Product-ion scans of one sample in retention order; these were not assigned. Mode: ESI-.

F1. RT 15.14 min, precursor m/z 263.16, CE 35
**Top, > 50 %** 195.12 219.22
**High, 15–50 %** 148.82 196.20 203.14 235.27 236.40 245.05 246.27
**Mid, 4–15 %** 126.86 160.07 175.33 176.93 178.16 179.01 180.24 191.22 194.05 198.86 233.18 234.07

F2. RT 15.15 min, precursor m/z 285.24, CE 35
**Top, > 50 %** 239.31
**High, 15–50 %** 125.86 140.93 185.85 216.57 226.21 241.13 257.36
**Mid, 4–15 %** 112.89 124.29 149.02 153.08 156.96 180.85 198.96 217.29 218.10 237.41 242.33 243.05 265.17 266.56

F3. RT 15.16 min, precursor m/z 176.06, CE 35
**Top, > 50 %** 146.88
**High, 15–50 %** 133.02 143.15 148.03
**Mid, 4–15 %** 86.06 149.10 159.12

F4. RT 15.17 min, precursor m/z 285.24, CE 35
**Top, > 50 %** 216.96 239.26 241.17
**High, 15–50 %** 167.09 216.06 223.17 236.43 240.20 249.26 253.25 254.21 266.90
**Mid, 4–15 %** 141.06 171.05 199.00 213.16 225.20 226.80 238.13 242.22 243.18 257.26

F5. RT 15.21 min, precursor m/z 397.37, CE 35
**Top, > 50 %** 329.18 335.59 351.85
**High, 15–50 %** 299.50 309.36 328.21 330.52 340.19 353.62 369.64 379.44
**Mid, 4–15 %** 151.25 183.51 203.12 236.22 237.17 297.21 325.42 338.95 349.47 352.52 354.99 366.27 378.46

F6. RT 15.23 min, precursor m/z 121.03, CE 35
**Top, > 50 %** 77.02

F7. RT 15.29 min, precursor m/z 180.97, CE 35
**Top, > 50 %** 112.83

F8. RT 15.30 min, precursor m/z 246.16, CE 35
**Top, > 50 %** 186.98 203.14
**High, 15–50 %** 152.24 159.10 166.49 172.85 176.03 185.28 198.93 201.26 230.49
**Mid, 4–15 %** 133.02 143.26 145.22 161.19 169.45 178.10 217.36 227.22 231.26 232.26

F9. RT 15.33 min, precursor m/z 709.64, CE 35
**Top, > 50 %** 663.88
**High, 15–50 %** 431.22 436.84 447.50 572.80 604.71 624.90 645.62 662.84 664.89
**Mid, 4–15 %** 233.09 317.16 391.21 404.74 418.20 423.79 472.52 490.72 504.31 515.21 521.63 524.12 530.75 559.81 582.96 619.60 641.69 665.77 666.72 688.96

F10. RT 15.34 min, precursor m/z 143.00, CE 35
**Top, > 50 %** 74.94
**High, 15–50 %** 125.15
**Mid, 4–15 %** 59.05 98.84 114.99

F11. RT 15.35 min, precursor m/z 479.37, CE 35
**Top, > 50 %** 411.45
**High, 15–50 %** 337.35 410.61 435.59
**Mid, 4–15 %** 276.28 309.41 342.98 351.21 352.60 376.67 379.43 389.19 412.63 433.55 434.56 461.57 462.42

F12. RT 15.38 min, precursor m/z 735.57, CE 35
**Top, > 50 %** 431.45 515.10 531.79 599.02 620.94 687.84 688.78 689.82 698.48 699.53 715.87
**High, 15–50 %** 404.40 461.61 496.29 508.57 531.18 598.10 649.56 662.72 666.24 674.04 675.63 676.99 692.59
**Mid, 4–15 %** 469.81 600.53 626.99

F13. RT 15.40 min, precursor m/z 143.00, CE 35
**Top, > 50 %** 74.94
**High, 15–50 %** 99.06
**Mid, 4–15 %** 60.06 86.67 97.77

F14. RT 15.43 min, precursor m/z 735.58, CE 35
**Top, > 50 %** 599.24 627.43 666.72 689.12 698.50 699.36 718.11
**High, 15–50 %** 395.57 408.46 409.41 422.36 424.58 431.25 442.67 449.66 472.58 531.01 531.67 536.62 598.11 607.41 626.31 628.10 635.86 661.07 662.84 668.46 671.85 673.90 677.14 679.35 688.16 690.77 720.15
**Mid, 4–15 %** 249.42 463.45

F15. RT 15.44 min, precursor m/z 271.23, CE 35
**Top, > 50 %** 198.87 203.10 209.18 225.29 226.96 252.12
**High, 15–50 %** 125.03 166.97 210.04 211.98 212.87 226.15 229.26 239.16 240.89 242.10 253.33
**Mid, 4–15 %** 183.02 210.91 254.28

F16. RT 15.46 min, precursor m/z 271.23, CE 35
**Top, > 50 %** 225.19
**High, 15–50 %** 164.10 199.26 209.27 226.07 227.03 253.22
**Mid, 4–15 %** 108.93 134.93 140.82 168.91 172.90 201.25 202.15 203.25 204.28 210.18 213.26 228.28 229.12 230.06 238.97 243.04

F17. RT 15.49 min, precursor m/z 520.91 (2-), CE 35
**Top, > 50 %** 385.03
**High, 15–50 %** 249.01 452.86
**Mid, 4–15 %** 317.17 451.59 453.72 473.58 475.64

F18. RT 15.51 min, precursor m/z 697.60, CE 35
**Top, > 50 %** 508.37 628.21 651.87
**High, 15–50 %** 278.77 385.15 425.29 435.58 561.65 625.72 626.82 629.19 650.32 653.88 660.80
**Mid, 4–15 %** 227.28 239.15 255.22 283.25 288.98 298.63 369.47 412.02 417.69 440.39 443.77 491.89 492.60 493.65 558.73 560.49 562.58 589.29 630.03 658.49 662.19 678.85

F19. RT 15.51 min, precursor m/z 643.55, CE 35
**Top, > 50 %** 573.11 574.91 575.83
**High, 15–50 %** 465.20 507.30 530.77 542.55 553.75 576.83 597.15 598.15
**Mid, 4–15 %** 240.82 519.75 538.80 563.76 566.86 599.31 614.86 624.93

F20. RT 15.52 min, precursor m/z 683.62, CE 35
**Top, > 50 %** 615.11 637.99
**High, 15–50 %** 437.72 546.99 615.85 625.60 640.92
**Mid, 4–15 %** 301.35 351.52 384.93 411.39 423.70 435.28 440.42 478.66 479.40 480.65 548.21 559.54 565.53 575.99 580.94 591.23 594.99 601.73 606.72 621.71 636.80 648.50 653.51 665.87

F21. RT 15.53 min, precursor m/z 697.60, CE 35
**Top, > 50 %** 561.28 651.67
**High, 15–50 %** 281.50 491.69 492.69 563.01 625.80 630.10 637.38
**Mid, 4–15 %** 256.28 279.51 315.50 341.43 392.37 413.51 425.99 471.52 472.50 477.34 490.82 508.33 524.59 528.66 539.70 549.58 609.93 626.86 628.38 629.15 668.98 677.63

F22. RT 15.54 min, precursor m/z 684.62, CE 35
**Top, > 50 %** 547.45 617.81 637.49 639.50 641.73
**High, 15–50 %** 405.60 548.64 615.79 616.74 621.69 638.63 649.60 667.69
**Mid, 4–15 %** 280.41 382.07 401.05 404.30 411.13 415.13 507.82 508.78 515.49 549.65 556.93 573.38 575.89 601.88 612.26 613.24 614.95 642.36 651.69 665.82

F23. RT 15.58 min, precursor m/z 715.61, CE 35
**Top, > 50 %** 578.77 646.84 647.82
**High, 15–50 %** 442.93 443.75 510.94 669.82
**Mid, 4–15 %** 307.05 418.32 433.41 435.35 495.03 524.36 579.51 580.20 597.00 630.85 656.73 671.76 672.66 687.60 699.95

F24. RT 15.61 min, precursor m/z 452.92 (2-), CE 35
**Top, > 50 %** 317.00
**High, 15–50 %** 384.93
**Mid, 4–15 %** 180.99 248.97 407.60

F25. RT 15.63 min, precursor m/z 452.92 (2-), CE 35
**Top, > 50 %** 316.88
**High, 15–50 %** 248.96 384.82
**Mid, 4–15 %** 180.94 407.64 409.50

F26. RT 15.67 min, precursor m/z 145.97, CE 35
**Top, > 50 %** 98.88 101.06
**High, 15–50 %** 58.82 87.72 88.68 101.88 103.13
**Mid, 4–15 %** 82.97

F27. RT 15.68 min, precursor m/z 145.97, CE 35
**Top, > 50 %** 100.44 101.25
**High, 15–50 %** 58.93 82.92 98.95 101.99 103.04
**Mid, 4–15 %** 116.86

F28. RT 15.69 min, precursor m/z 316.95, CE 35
**Top, > 50 %** 249.00
**Mid, 4–15 %** 112.98 181.09

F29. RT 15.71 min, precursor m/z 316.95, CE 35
**Top, > 50 %** 248.87
**Mid, 4–15 %** 180.97

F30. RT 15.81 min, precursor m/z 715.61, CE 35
**Top, > 50 %** 578.83 647.98
**High, 15–50 %** 510.82 646.84 669.49 671.87
**Mid, 4–15 %** 399.50 411.37 426.95 443.02 561.91 573.39 579.98 583.42 588.68 648.91

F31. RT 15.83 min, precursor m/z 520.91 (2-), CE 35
**Top, > 50 %** 384.85 452.81
**High, 15–50 %** 248.93 316.94 451.54
**Mid, 4–15 %** 180.83 453.58 475.59

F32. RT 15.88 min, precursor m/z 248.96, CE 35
**Top, > 50 %** 112.93
**High, 15–50 %** 181.01
**Mid, 4–15 %** 205.25

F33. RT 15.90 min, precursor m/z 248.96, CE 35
**Top, > 50 %** 112.86
**High, 15–50 %** 180.94
**Mid, 4–15 %** 205.14

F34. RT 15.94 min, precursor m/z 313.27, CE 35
**Top, > 50 %** 245.16 251.32 267.27 295.34
**High, 15–50 %** 152.05 179.02 198.91 216.46 226.98 231.15 241.17 243.28 249.07 268.73 269.66 271.26 283.24 284.33
**Mid, 4–15 %** 155.06 171.26 214.68 226.35 237.26 256.80 270.42 281.29 282.31 298.26

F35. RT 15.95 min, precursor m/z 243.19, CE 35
**Top, > 50 %** 155.10 174.94 180.87 199.24
**High, 15–50 %** 171.16 182.72 195.28 197.35 198.21 210.69 211.90 225.22 229.37
**Mid, 4–15 %** 143.00 170.30 196.24

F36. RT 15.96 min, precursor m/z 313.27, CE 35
**Top, > 50 %** 267.15 268.37 269.31
**High, 15–50 %** 128.93 150.26 184.24 195.19 198.10 199.12 227.04 244.20 245.21 282.35 294.45
**Mid, 4–15 %** 113.22 171.05 197.08 206.36 209.22 210.18 214.20 240.31 242.27 246.29 255.17 293.23 295.53

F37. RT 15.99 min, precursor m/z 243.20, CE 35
**Top, > 50 %** 171.08 174.90 197.17 199.01 224.41 225.25
**High, 15–50 %** 175.96 181.35 185.12 200.33 201.14 215.02
**Mid, 4–15 %** 143.06 155.08 163.20 174.14 182.09 182.99 210.91 223.17 228.17 243.24

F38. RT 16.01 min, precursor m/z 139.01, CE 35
**Top, > 50 %** 96.76
**Mid, 4–15 %** 84.79 108.22 109.83

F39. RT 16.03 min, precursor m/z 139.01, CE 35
**Top, > 50 %** 96.83
**High, 15–50 %** 110.03 121.08

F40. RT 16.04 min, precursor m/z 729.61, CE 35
**Top, > 50 %** 683.86
**High, 15–50 %** 661.88
**Mid, 4–15 %** 592.66 660.80 684.76 685.88

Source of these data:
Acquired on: Thermo LTQ XL
This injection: run type: pooled QC; material: Blood (plasma); chromatography: Reversed phase; Agilent Pursuit 5 C18 (150 x 2.1mm, 5um)
Title: Development of Novel Pancreatic Cancer Diagnostic Biomarkers via Lipidomic Profiling - Untargeted metabolomics in mice plasma
